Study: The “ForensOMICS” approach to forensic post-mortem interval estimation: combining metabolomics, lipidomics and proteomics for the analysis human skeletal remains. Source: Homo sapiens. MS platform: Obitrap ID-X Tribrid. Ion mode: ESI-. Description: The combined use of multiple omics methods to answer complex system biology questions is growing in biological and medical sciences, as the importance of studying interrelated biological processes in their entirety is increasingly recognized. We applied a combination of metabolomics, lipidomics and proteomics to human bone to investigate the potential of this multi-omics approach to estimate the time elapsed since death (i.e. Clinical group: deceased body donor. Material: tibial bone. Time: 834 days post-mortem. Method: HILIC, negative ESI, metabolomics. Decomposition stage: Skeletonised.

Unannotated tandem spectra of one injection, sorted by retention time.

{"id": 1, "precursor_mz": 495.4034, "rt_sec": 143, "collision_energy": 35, "msms": [[495.404,100],[452.234,11],[405.662,11],[349.172,10],[290.725,11],[118.937,12],[113.862,10]]}

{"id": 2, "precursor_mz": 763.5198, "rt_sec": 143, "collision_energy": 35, "msms": [[717.567,14],[717.512,100],[627.516,41],[492.377,28],[391.065,10],[267.279,10],[243.829,10],[178.131,10],[156.961,9],[151.087,13],[143.141,8],[139.062,10],[115.102,7],[102.991,6]]}

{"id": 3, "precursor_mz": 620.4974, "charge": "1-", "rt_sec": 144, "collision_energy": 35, "msms": [[620.498,100],[462.695,7],[189.084,6],[154.061,15],[110.072,13],[83.999,6]]}

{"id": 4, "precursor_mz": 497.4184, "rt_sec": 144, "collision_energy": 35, "msms": [[497.419,100],[451.149,11],[437.398,34],[435.417,19],[91.889,10]]}

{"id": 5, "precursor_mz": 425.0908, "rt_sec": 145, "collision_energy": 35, "msms": [[425.091,60],[389.114,53],[353.137,100],[348.836,22],[332.209,22],[154.983,20],[99.909,24]]}

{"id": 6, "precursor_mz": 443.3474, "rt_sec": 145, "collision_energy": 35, "msms": [[333.729,39],[206.176,37],[186.210,38],[182.803,32],[175.815,38],[160.875,36],[112.985,43],[110.975,54],[102.956,100],[102.055,47]]}

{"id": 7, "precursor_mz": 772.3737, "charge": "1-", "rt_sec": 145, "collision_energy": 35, "msms": [[726.478,50],[647.837,31],[594.382,88],[532.900,30],[509.700,37],[462.285,100],[450.502,36],[376.440,25],[228.031,28],[206.073,27],[158.974,73],[139.840,23],[115.920,34],[100.933,69]]}

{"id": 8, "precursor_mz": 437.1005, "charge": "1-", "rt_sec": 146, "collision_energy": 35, "msms": [[437.101,100],[422.077,42],[421.070,46]]}

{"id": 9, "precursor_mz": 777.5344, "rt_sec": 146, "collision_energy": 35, "msms": [[731.530,100],[636.318,6],[522.389,16],[500.028,7],[492.378,32],[474.367,10],[464.784,6],[448.973,6],[425.273,11],[321.791,6],[269.733,6],[240.017,5],[168.113,6],[151.086,8]]}

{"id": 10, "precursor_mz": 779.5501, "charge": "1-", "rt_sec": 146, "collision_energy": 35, "msms": [[733.544,100],[646.105,3],[524.404,11],[494.393,20],[476.383,25],[425.277,4],[302.259,2],[225.096,3],[186.124,3],[180.800,2],[168.112,4],[151.087,5],[130.086,5],[123.150,2]]}

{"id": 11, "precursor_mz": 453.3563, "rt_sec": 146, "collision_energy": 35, "msms": [[453.355,22],[316.886,20],[288.900,6],[281.247,6],[248.959,30],[248.911,4],[248.898,35],[180.972,16],[180.912,14],[171.102,21],[127.994,5],[112.985,100],[76.110,5]]}

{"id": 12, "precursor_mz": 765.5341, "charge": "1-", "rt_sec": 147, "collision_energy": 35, "msms": [[719.529,100],[719.373,17],[629.521,11],[629.322,7],[624.688,4],[541.858,5],[524.403,6],[494.394,26],[476.383,21],[411.259,6],[321.869,5],[318.752,5],[186.123,5],[151.087,5]]}

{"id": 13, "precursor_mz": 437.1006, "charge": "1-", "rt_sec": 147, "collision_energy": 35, "msms": [[424.084,79],[423.076,100],[423.043,5],[422.073,7],[401.354,3],[395.313,3],[283.690,3],[97.902,2],[91.000,2]]}

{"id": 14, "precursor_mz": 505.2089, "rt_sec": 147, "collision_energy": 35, "msms": [[459.204,5],[441.193,100],[441.158,2],[437.101,42],[422.077,11],[421.070,9],[325.253,2],[259.081,5]]}

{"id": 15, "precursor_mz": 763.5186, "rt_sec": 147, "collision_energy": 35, "msms": [[752.660,6],[732.630,8],[728.281,7],[717.571,28],[717.513,100],[715.665,7],[627.518,65],[551.732,7],[495.950,6],[492.379,36],[474.366,10],[411.260,7],[322.272,7],[151.087,20]]}

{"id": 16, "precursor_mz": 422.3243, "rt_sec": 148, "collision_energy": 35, "msms": [[411.966,19],[376.104,41],[337.955,17],[332.305,26],[309.868,19],[295.989,20],[244.009,100],[225.998,21],[214.053,16],[123.140,20],[97.953,17],[89.024,19]]}

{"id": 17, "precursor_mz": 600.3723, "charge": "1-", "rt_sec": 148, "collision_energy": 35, "msms": [[536.380,100],[532.617,84],[424.410,85],[297.814,83],[116.843,71]]}

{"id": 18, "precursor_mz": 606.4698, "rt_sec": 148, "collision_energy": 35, "msms": [[531.406,100],[485.406,17],[337.902,19],[326.186,25],[209.117,24],[174.911,17],[158.974,28],[100.933,39]]}

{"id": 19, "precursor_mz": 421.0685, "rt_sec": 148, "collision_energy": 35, "msms": [[357.281,100],[293.327,26],[265.221,28],[213.951,25],[188.189,25],[148.956,39],[123.161,25],[92.903,25],[89.024,76],[82.957,27],[72.980,23],[65.926,24]]}

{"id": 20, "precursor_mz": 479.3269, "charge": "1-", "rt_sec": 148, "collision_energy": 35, "msms": [[479.327,100],[338.283,2],[319.014,1],[313.800,2],[285.124,2],[251.315,2],[184.873,2],[182.947,1],[128.138,2],[105.000,1],[94.066,1],[88.986,2],[78.958,10]]}

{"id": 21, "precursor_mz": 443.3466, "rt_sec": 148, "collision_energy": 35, "msms": [[238.930,62],[112.985,57],[110.975,63],[102.956,100],[93.040,37]]}

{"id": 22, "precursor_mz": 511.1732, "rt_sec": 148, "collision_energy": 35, "msms": [[465.168,76],[437.235,7],[333.071,100],[315.061,36],[306.918,12],[260.881,10],[238.931,13],[228.014,11],[225.998,17],[223.762,8],[184.043,8],[161.041,9],[158.974,8],[102.956,14]]}

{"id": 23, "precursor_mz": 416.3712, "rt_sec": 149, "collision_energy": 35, "msms": [[398.528,20],[268.574,18],[173.409,100],[173.400,48],[123.128,18],[107.737,21],[99.450,21],[98.478,18],[95.368,18],[84.008,98]]}

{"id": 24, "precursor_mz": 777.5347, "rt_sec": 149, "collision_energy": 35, "msms": [[731.529,100],[713.742,4],[690.336,4],[522.389,23],[511.820,5],[492.378,36],[478.542,4],[474.369,9],[425.272,5],[391.296,4],[379.196,4],[186.124,5],[151.087,15],[130.087,7]]}

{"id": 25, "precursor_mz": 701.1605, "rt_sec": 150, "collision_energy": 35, "msms": [[655.425,100],[299.025,55],[292.901,27],[223.028,94],[165.041,49],[123.107,29],[91.022,33]]}

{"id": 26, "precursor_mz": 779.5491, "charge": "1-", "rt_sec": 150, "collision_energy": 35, "msms": [[733.544,100],[603.900,3],[524.403,12],[504.413,4],[494.393,26],[476.384,20],[425.275,4],[393.312,3],[281.102,3],[256.741,2],[186.123,3],[168.113,4],[151.086,5],[130.086,5]]}

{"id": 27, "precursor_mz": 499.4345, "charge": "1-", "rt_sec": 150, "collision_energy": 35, "msms": [[499.434,100],[452.959,6],[356.693,5],[256.227,5],[241.885,6],[226.054,5],[199.810,6],[183.198,5],[134.876,5],[116.909,5]]}

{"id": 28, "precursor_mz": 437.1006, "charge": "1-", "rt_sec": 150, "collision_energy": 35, "msms": [[437.101,100],[422.078,40],[421.070,46]]}

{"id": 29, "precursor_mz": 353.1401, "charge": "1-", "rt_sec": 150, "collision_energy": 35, "msms": [[353.140,100],[335.127,5],[209.242,5],[155.177,5],[116.928,40],[115.920,6],[103.960,4],[100.933,8],[99.925,16]]}

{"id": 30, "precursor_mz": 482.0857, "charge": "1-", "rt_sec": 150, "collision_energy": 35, "msms": [[482.087,100],[450.059,21],[421.070,12],[385.752,7],[299.203,8],[274.302,8],[235.988,7],[160.996,8],[98.113,8],[79.032,8]]}
